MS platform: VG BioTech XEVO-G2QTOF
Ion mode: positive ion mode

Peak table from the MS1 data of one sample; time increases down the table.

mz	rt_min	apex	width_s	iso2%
184.985	0.43	3.1e2	3	-
159.966	0.43	3.6e2	2	-
118.945	0.46	3.9e2	1	-
159.968	0.46	2.9e2	1	-
163.939	0.46	4.7e2	2	-
143.959	0.46	4.1e2	3	-
143.962	0.48	2.9e2	1	-
145.928	0.51	3.0e2	0	-
143.961	0.52	3.0e2	1	-
117.934	0.60	4.2e2	3	-
143.960	0.60	3.3e2	2	-
182.985	0.61	4.6e2	6	-
113.965	0.62	4.3e2	1	-
182.982	0.63	5.0e2	1	-
182.986	0.64	5.0e2	2	-
145.929	0.64	3.2e2	3	-
159.967	0.64	4.1e2	0	-
145.930	0.65	3.8e2	1	-
143.958	0.65	5.7e2	0	-
182.982	0.66	3.2e2	1	-
159.967	0.66	4.3e2	1	-
128.951	0.67	6.7e2	4	-
159.969	0.68	3.2e2	2	-
182.986	0.68	4.7e2	2	-
113.966	0.68	3.7e2	1	-
117.933	0.69	3.3e2	2	-
130.013	0.70	3.7e2	0	-
153.030	0.70	6.4e2	1	-
231.914	0.71	3.2e2	3	-
244.947	0.71	3.2e2	1	-
157.014	0.71	3.0e2	1	-
255.937	0.71	2.9e2	3	-
203.978	0.71	2.9e2	1	-
269.953	0.72	4.5e2	1	-
232.920	0.72	2.8e2	1	-
82.537	0.72	4.3e2	3	-
219.980	0.72	3.3e2	1	-
315.953	0.72	2.9e2	1	-
242.000	0.72	7.2e2	1	-
66.019	0.72	4.6e2	1	-
263.935	0.72	3.2e2	0	-
226.987	0.73	5.6e2	1	-
413.871	0.73	5.0e2	1	-
415.871	0.73	2.9e2	3	-
107.001	0.73	4.1e2	4	-
297.943	0.73	3.7e2	1	-
412.932	0.73	3.3e2	1	-
641.875	0.73	4.9e2	1	-
254.944	0.73	3.5e2	1	-
286.957	0.73	7.2e2	2	-
412.919	0.73	6.4e2	3	-
411.920	0.73	5.0e2	2	-
227.982	0.73	4.9e2	1	-
220.985	0.73	4.0e2	1	-
496.907	0.73	3.3e2	1	-
116.985	0.73	6.3e2	4	-
73.531	0.73	5.4e2	2	-
314.953	0.73	5.3e2	3	-
642.891	0.73	5.1e2	1	-
524.898	0.73	4.0e2	1	-
146.162	0.73	3.5e2	1	-
226.981	0.73	3.2e2	1	-
524.907	0.74	5.1e2	3	-
157.017	0.74	3.7e2	1	-
204.965	0.74	3.4e2	2	-
151.950	0.74	2.8e2	3	-
66.018	0.74	3.5e2	1	-
287.960	0.74	3.3e2	1	-
452.905	0.74	3.3e2	2	61
265.929	0.74	3.3e2	1	-
583.901	0.74	3.2e2	1	-
498.904	0.74	4.9e2	1	-
525.906	0.74	4.7e2	1	-
158.013	0.74	4.5e2	1	-
149.952	0.74	3.8e2	4	-
106.004	0.74	3.4e2	2	-
82.014	0.74	5.6e2	3	-
526.902	0.74	5.1e2	2	-
354.931	0.74	3.7e2	1	-
450.902	0.74	3.6e2	1	-
265.010	0.74	3.5e2	2	-
228.970	0.74	3.4e2	2	-
316.951	0.74	3.0e2	1	-
354.935	0.74	3.7e2	1	-
160.992	0.74	3.7e2	2	-
297.947	0.74	2.8e2	1	-
638.888	0.75	7.8e2	3	-
385.934	0.75	4.4e2	1	-
272.944	0.75	2.9e2	3	-
88.990	0.75	6.3e2	3	-
385.927	0.75	6.1e2	2	-
87.994	0.75	6.1e2	3	-
296.939	0.75	5.5e2	1	-
219.988	0.75	4.4e2	1	-
413.864	0.75	3.9e2	1	-
157.012	0.75	3.5e2	1	-
641.879	0.75	5.6e2	1	-
265.015	0.75	5.0e2	2	-
639.875	0.75	3.9e2	2	-
255.941	0.75	3.5e2	1	-
288.956	0.75	3.3e2	1	-
66.020	0.75	4.3e2	1	-
263.932	0.75	4.2e2	3	-
227.985	0.75	3.2e2	1	-
243.998	0.75	3.0e2	3	-
242.914	0.75	2.9e2	3	-
386.920	0.75	2.8e2	2	-
413.869	0.76	4.3e2	1	-
240.917	0.76	4.3e2	2	-
157.014	0.76	3.9e2	1	-
232.923	0.76	3.8e2	2	-
231.926	0.76	3.1e2	2	-
113.009	0.76	2.8e2	1	-
220.981	0.76	5.0e2	2	-
185.963	0.76	3.7e2	2	-
255.937	0.76	3.5e2	1	-
270.950	0.76	7.0e2	1	-
203.970	0.76	5.1e2	1	-
410.916	0.76	3.7e2	1	-
385.920	0.76	3.0e2	1	-
158.960	0.77	4.2e2	1	-
640.896	0.77	3.2e2	1	-
269.946	0.77	4.7e2	1	-
286.958	0.77	4.8e2	1	-
238.905	0.78	3.4e2	1	-
324.859	0.78	4.3e2	1	-
519.805	0.78	3.6e2	1	-
520.818	0.78	3.5e2	1	-
520.797	0.78	3.0e2	1	-
604.769	0.79	3.3e2	1	-
323.860	0.79	2.9e2	1	-
686.721	0.79	3.0e2	1	-
656.714	0.79	7.0e2	1	-
824.635	0.79	3.4e2	1	-
908.611	0.79	2.9e2	1	-
740.674	0.79	6.9e2	1	-
658.706	0.79	5.6e2	1	-
294.847	0.79	4.4e2	1	-
742.670	0.80	3.6e2	1	-
1078.513	0.80	3.4e2	1	-
461.776	0.80	3.4e2	1	-
459.762	0.80	3.4e2	1	-
223.024	0.80	2.8e2	1	-
1216.405	0.80	4.6e2	1	-
210.877	0.80	3.5e2	1	-
1089.449	0.80	2.9e2	1	-
921.545	0.81	5.4e2	1	-
1299.387	0.81	4.4e2	2	-
1384.307	0.81	4.1e2	1	-
488.779	0.81	3.1e2	1	-
1173.462	0.81	5.0e2	1	-
1258.435	0.81	4.3e2	1	-
1302.355	0.81	4.3e2	1	-
1466.320	0.81	4.0e2	1	-
1302.403	0.81	3.6e2	1	-
1006.999	0.81	2.9e2	1	-
1258.387	0.81	6.6e2	2	-
1218.432	0.81	5.9e2	1	-
1004.523	0.81	5.7e2	2	-
1257.398	0.81	4.8e2	2	-
1382.349	0.81	3.3e2	1	-
1259.413	0.81	3.3e2	1	-
1089.985	0.81	3.2e2	2	-
1298.379	0.81	6.1e2	2	-
714.651	0.81	4.2e2	1	-
1386.352	0.81	4.0e2	0	-
798.607	0.81	3.3e2	1	-
1091.968	0.81	3.2e2	1	-
1214.426	0.81	7.3e2	2	-
1088.475	0.81	5.3e2	1	-
461.772	0.81	4.6e2	2	-
1470.319	0.81	3.3e2	1	-
1298.424	0.81	3.0e2	1	-
714.660	0.82	4.7e2	2	-
1298.400	0.82	4.7e2	1	-
1341.372	0.82	4.4e2	2	-
1425.309	0.82	3.4e2	1	-
1382.323	0.82	3.3e2	1	-
1385.351	0.82	5.6e2	1	-
798.623	0.82	4.7e2	1	-
630.690	0.82	4.6e2	2	-
1006.017	0.82	3.8e2	1	-
123.927	0.82	3.5e2	2	-
627.688	0.82	3.2e2	1	-
1132.952	0.82	3.1e2	1	-
1342.354	0.82	6.0e2	1	56
1130.446	0.82	5.6e2	2	-
293.849	0.82	5.4e2	2	-
1470.295	0.82	5.3e2	1	-
1051.478	0.82	4.0e2	1	-
1340.366	0.82	3.0e2	1	-
1468.967	0.82	2.9e2	1	-
627.705	0.82	2.9e2	1	-
1216.446	0.82	6.5e2	1	-
1090.495	0.82	6.0e2	1	-
1173.445	0.82	6.0e2	1	-
1383.360	0.82	3.8e2	1	-
1466.294	0.82	3.7e2	2	-
1172.425	0.82	3.1e2	2	-
1298.356	0.82	3.0e2	1	-
